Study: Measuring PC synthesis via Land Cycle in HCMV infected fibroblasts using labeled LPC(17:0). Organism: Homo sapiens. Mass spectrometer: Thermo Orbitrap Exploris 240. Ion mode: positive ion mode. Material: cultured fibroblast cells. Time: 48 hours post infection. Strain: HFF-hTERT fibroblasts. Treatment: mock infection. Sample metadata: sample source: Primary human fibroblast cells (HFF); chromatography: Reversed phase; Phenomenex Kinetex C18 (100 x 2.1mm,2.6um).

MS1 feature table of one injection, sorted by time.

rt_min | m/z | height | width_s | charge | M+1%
5.97 | 814.6033 | 1.2e5 | 4 | 1 | 68
5.97 | 532.4024 | 9.5e4 | 4 | 2 | 71
5.97 | 427.1726 | 9.3e4 | 52 | - | -
5.97 | 1063.7983 | 8.2e4 | 3 | - | -
5.97 | 425.3234 | 6.8e4 | 3 | - | -
5.97 | 402.3574 | 6.8e4 | 9 | - | -
5.97 | 437.3241 | 6.4e4 | 7 | - | -
5.97 | 396.4200 | 6.3e4 | 4 | - | -
5.98 | 674.4759 | 3.4e5 | 8 | 1 | 34
5.98 | 815.4831 | 1.3e5 | 5 | - | -
5.98 | 757.5954 | 1.1e5 | 3 | - | -
5.98 | 691.4755 | 1.1e5 | 3 | - | -
5.98 | 564.4023 | 9.5e4 | 5 | - | -
5.98 | 1118.6014 | 7.7e4 | 4 | - | -
5.98 | 758.5694 | 7.1e4 | 25 | - | -
5.98 | 383.3310 | 7.0e4 | 9 | - | -
5.98 | 680.5222 | 6.9e4 | 6 | - | -
5.98 | 767.4838 | 6.9e4 | 13 | 1 | 78
5.98 | 793.5032 | 6.3e4 | 8 | - | -
5.98 | 765.5809 | 6.3e4 | 3 | - | -
5.99 | 795.6670 | 6.4e5 | 5 | 1 | 43
5.99 | 571.3969 | 4.1e5 | 4 | 1 | 33
5.99 | 566.4415 | 1.9e5 | 4 | - | -
5.99 | 350.3420 | 1.8e5 | 4 | - | -
5.99 | 566.9600 | 1.4e5 | 4 | 2 | 62
5.99 | 796.5462 | 1.3e5 | 7 | - | -
5.99 | 580.4339 | 1.2e5 | 6 | - | -
5.99 | 602.4627 | 9.3e4 | 3 | - | -
5.99 | 642.2104 | 8.0e4 | 5 | - | -
5.99 | 763.5327 | 6.7e4 | 10 | - | -
5.99 | 650.5353 | 6.6e4 | 3 | - | -
5.99 | 490.2282 | 6.2e4 | 20 | - | -
6.00 | 1197.6834 | 6.2e5 | 4 | 1 | 57
6.00 | 599.3459 | 2.7e5 | 5 | 2 | 58
6.00 | 1191.6649 | 2.2e5 | 4 | 1 | 78
6.00 | 1201.6997 | 2.0e5 | 4 | 1 | 66
6.00 | 1179.7160 | 1.8e5 | 4 | 1 | 60
6.00 | 1219.7120 | 1.4e5 | 4 | 1 | 70
6.00 | 1187.6963 | 1.3e5 | 3 | - | -
6.00 | 610.3368 | 1.2e5 | 4 | 2 | 74
6.00 | 607.3281 | 1.2e5 | 4 | 2 | 75
6.00 | 1186.6921 | 1.1e5 | 3 | - | -
6.00 | 786.5275 | 9.6e4 | 10 | - | -
6.00 | 1259.6537 | 8.4e4 | 4 | - | -
6.00 | 1135.7089 | 8.2e4 | 3 | - | -
6.00 | 1165.2124 | 7.9e4 | 3 | - | -
6.00 | 817.5788 | 7.4e4 | 15 | - | -
6.01 | 752.5097 | 1.7e5 | 9 | 1 | 51
6.01 | 1176.2026 | 1.6e5 | 3 | 1 | 39
6.01 | 1223.6821 | 1.1e5 | 4 | - | -
6.01 | 700.5719 | 1.0e5 | 3 | - | -
6.01 | 778.6397 | 7.7e4 | 3 | - | -
6.01 | 644.3301 | 6.8e4 | 3 | - | -
6.01 | 596.3372 | 6.5e4 | 5 | - | -
6.02 | 750.5646 | 7.6e5 | 15 | - | -
6.02 | 540.4259 | 7.2e5 | 4 | 1 | 32
6.02 | 772.5488 | 3.3e5 | 20 | - | -
6.02 | 647.5120 | 2.2e5 | 5 | 1 | 39
6.02 | 662.4755 | 1.8e5 | 9 | 1 | 36
6.02 | 1171.7372 | 1.7e5 | 4 | 1 | 44
6.02 | 366.3240 | 1.6e5 | 12 | - | -
6.02 | 510.3893 | 1.6e5 | 3 | 2 | 61
6.02 | 1019.7716 | 1.5e5 | 4 | 1 | 63
6.02 | 547.4721 | 1.2e5 | 6 | 1 | 53
6.02 | 807.5010 | 1.1e5 | 4 | 1 | 32
6.02 | 716.5277 | 9.5e4 | 11 | - | -
6.02 | 731.6407 | 9.1e4 | 11 | - | -
6.02 | 277.1797 | 6.5e4 | 31 | - | -
6.02 | 518.9028 | 6.2e4 | 3 | - | -
6.03 | 824.5284 | 1.4e5 | 6 | 1 | 58
6.04 | 606.4493 | 5.2e5 | 8 | 1 | 35
6.04 | 996.6462 | 1.8e5 | 4 | 1 | 46
6.04 | 889.4989 | 1.5e5 | 6 | - | -
6.04 | 829.4834 | 1.3e5 | 5 | 1 | 47
6.04 | 429.0887 | 1.2e5 | 8 | 1 | 38
6.04 | 1074.5764 | 1.1e5 | 4 | - | -
6.04 | 1018.6277 | 1.1e5 | 3 | - | -
6.04 | 386.2721 | 7.2e4 | 10 | - | -
6.06 | 404.3734 | 2.8e5 | 4 | 1 | 27
6.06 | 429.3726 | 2.0e5 | 4 | - | -
6.06 | 967.6327 | 1.8e5 | 6 | 1 | 55
6.06 | 488.4674 | 1.4e5 | 4 | - | -
6.06 | 784.5489 | 1.2e5 | 13 | 1 | 62
6.06 | 430.3690 | 1.1e5 | 3 | - | -
6.06 | 746.6633 | 8.4e4 | 3 | - | -
6.06 | 382.3792 | 7.8e4 | 4 | - | -
6.06 | 590.4329 | 7.4e4 | 13 | - | -
6.06 | 251.1642 | 6.6e4 | 39 | - | -
6.06 | 478.1414 | 6.5e4 | 4 | - | -
6.07 | 425.4464 | 4.4e5 | 4 | 1 | 31
6.07 | 397.4152 | 3.2e5 | 4 | 1 | 28
6.07 | 975.7451 | 3.0e5 | 4 | 1 | 69
6.07 | 792.5749 | 2.7e5 | 9 | 1 | 48
6.07 | 884.5432 | 2.4e5 | 7 | 1 | 68
6.07 | 697.6584 | 2.4e5 | 3 | 1 | 41
6.07 | 962.6777 | 2.1e5 | 4 | 1 | 43
6.07 | 836.5435 | 2.0e5 | 6 | - | -
6.07 | 383.2834 | 1.8e5 | 4 | - | -
6.07 | 282.2791 | 1.8e5 | 4 | - | -
6.07 | 708.4891 | 1.7e5 | 4 | - | -
6.07 | 391.2132 | 1.6e5 | 5 | - | -
6.07 | 750.6002 | 1.4e5 | 4 | - | -
6.07 | 459.2007 | 1.4e5 | 6 | - | -
6.07 | 405.2999 | 1.3e5 | 13 | - | -
6.07 | 488.3762 | 1.3e5 | 4 | 2 | 57
6.07 | 841.4990 | 1.1e5 | 7 | 1 | 58
6.07 | 254.2479 | 1.0e5 | 5 | - | -
6.07 | 411.4309 | 9.2e4 | 3 | - | -
6.07 | 527.1878 | 8.9e4 | 6 | - | -
6.07 | 830.5975 | 8.8e4 | 4 | - | -
6.07 | 762.2187 | 8.1e4 | 18 | - | -
6.07 | 827.5983 | 8.1e4 | 8 | - | -
6.07 | 366.8257 | 7.8e4 | 17 | - | -
6.08 | 650.4755 | 7.8e5 | 6 | 1 | 44
6.08 | 303.3046 | 6.8e5 | 4 | 1 | 19
6.08 | 1156.7384 | 3.8e5 | 4 | 1 | 32
6.08 | 760.5490 | 2.5e5 | 9 | 1 | 51
6.08 | 1178.7206 | 2.4e5 | 4 | - | -
6.08 | 818.5905 | 2.1e5 | 9 | 1 | 53
6.08 | 323.2255 | 1.5e5 | 4 | - | -
6.08 | 329.2430 | 1.3e5 | 6 | - | -
6.08 | 593.5977 | 1.2e5 | 4 | - | -
6.08 | 268.2635 | 1.1e5 | 4 | - | -
6.08 | 842.5899 | 1.0e5 | 15 | 1 | 50
6.08 | 621.6292 | 9.8e4 | 4 | - | -
6.08 | 341.2361 | 8.9e4 | 6 | - | -
6.08 | 890.5020 | 8.7e4 | 6 | 1 | 55
6.08 | 226.2165 | 8.1e4 | 4 | - | -
6.08 | 240.2322 | 7.0e4 | 4 | - | -
6.08 | 720.5469 | 7.0e4 | 5 | - | -
6.08 | 469.2195 | 6.9e4 | 18 | - | -
6.08 | 671.6013 | 6.4e4 | 8 | - | -
6.08 | 453.2246 | 6.2e4 | 35 | - | -
6.09 | 734.5334 | 3.9e5 | 4 | 1 | 45
6.09 | 381.1674 | 2.0e5 | 47 | - | -
6.09 | 756.5158 | 1.9e5 | 6 | 1 | 64
6.09 | 296.2949 | 1.6e5 | 6 | - | -
6.09 | 523.2994 | 1.6e5 | 6 | - | -
6.09 | 764.5778 | 1.2e5 | 13 | 1 | 31
6.09 | 376.2977 | 1.1e5 | 4 | - | -
6.09 | 299.0617 | 8.2e4 | 33 | - | -
6.09 | 498.3999 | 6.5e4 | 33 | - | -
6.10 | 878.7802 | 1.7e5 | 5 | 1 | 82
6.10 | 743.4833 | 1.5e5 | 6 | - | -
6.10 | 837.5471 | 1.1e5 | 6 | - | -
6.10 | 212.2009 | 7.6e4 | 6 | - | -
6.10 | 738.5283 | 7.5e4 | 5 | - | -
6.10 | 900.7636 | 7.3e4 | 4 | - | -
6.10 | 944.6661 | 7.2e4 | 3 | - | -
6.10 | 624.4201 | 7.0e4 | 3 | - | -
6.10 | 765.4637 | 6.5e4 | 3 | - | -
6.11 | 673.5281 | 4.2e5 | 6 | 1 | 46
6.11 | 803.5991 | 3.5e5 | 9 | - | -
6.11 | 798.5628 | 2.7e5 | 15 | 1 | 51
6.11 | 632.4650 | 2.0e5 | 8 | 1 | 45
6.11 | 425.3392 | 1.7e5 | 4 | 1 | 25
6.11 | 616.4619 | 1.7e5 | 6 | 1 | 43
6.11 | 786.5641 | 1.5e5 | 24 | 1 | 54
6.11 | 585.4839 | 1.5e5 | 6 | 1 | 36
6.11 | 385.3466 | 1.3e5 | 5 | - | -
6.11 | 793.4990 | 1.0e5 | 4 | - | -
6.11 | 367.3355 | 9.4e4 | 4 | - | -
6.11 | 953.7061 | 7.9e4 | 6 | - | -
6.11 | 860.5434 | 7.5e4 | 5 | - | -
6.11 | 797.5507 | 6.6e4 | 26 | - | -
6.11 | 550.2174 | 6.6e4 | 10 | - | -
6.13 | 628.5510 | 8.1e5 | 6 | 1 | 39
6.13 | 931.7193 | 6.1e5 | 4 | 1 | 47
6.13 | 600.5198 | 6.0e5 | 6 | 1 | 42
6.13 | 969.7921 | 3.9e5 | 5 | 1 | 60
6.13 | 790.5953 | 3.1e5 | 8 | 1 | 56
6.13 | 489.3129 | 2.8e5 | 16 | 1 | 43
6.13 | 700.4917 | 2.7e5 | 14 | - | -
6.13 | 778.5238 | 2.2e5 | 9 | 1 | 47
6.13 | 1030.5495 | 2.2e5 | 4 | 1 | 72
6.13 | 541.4461 | 1.9e5 | 7 | 1 | 39
6.13 | 688.4917 | 1.7e5 | 14 | - | -
6.13 | 253.1044 | 1.6e5 | 4 | - | -
6.13 | 485.3997 | 1.5e5 | 5 | 2 | 93
6.13 | 850.5441 | 1.4e5 | 5 | - | -
6.13 | 730.5441 | 1.1e5 | 6 | - | -
6.13 | 817.5472 | 1.0e5 | 4 | 1 | 81
6.13 | 886.5582 | 9.9e4 | 10 | 1 | 58
6.13 | 631.4157 | 8.1e4 | 6 | - | -
6.13 | 1044.6438 | 8.0e4 | 4 | 1 | 85
6.13 | 901.6415 | 7.5e4 | 3 | - | -
6.13 | 695.5099 | 6.6e4 | 6 | - | -
6.13 | 874.5446 | 6.6e4 | 7 | - | -
6.14 | 674.5050 | 2.1e5 | 6 | 1 | 46
6.14 | 579.4024 | 1.9e5 | 6 | - | -
6.14 | 855.4992 | 9.1e4 | 11 | - | -
6.14 | 640.5510 | 6.5e4 | 6 | - | -
6.15 | 719.5697 | 5.1e5 | 5 | 1 | 34
6.15 | 1167.7354 | 1.7e5 | 4 | 1 | 71
6.15 | 1022.6618 | 1.3e5 | 5 | 1 | 47
6.15 | 1243.7526 | 1.1e5 | 4 | 1 | 81
6.15 | 1189.7178 | 6.6e4 | 6 | - | -
6.16 | 425.3625 | 2.5e5 | 10 | 1 | 29
6.16 | 791.4810 | 2.5e5 | 5 | 1 | 48
6.16 | 311.2581 | 1.5e5 | 5 | - | -
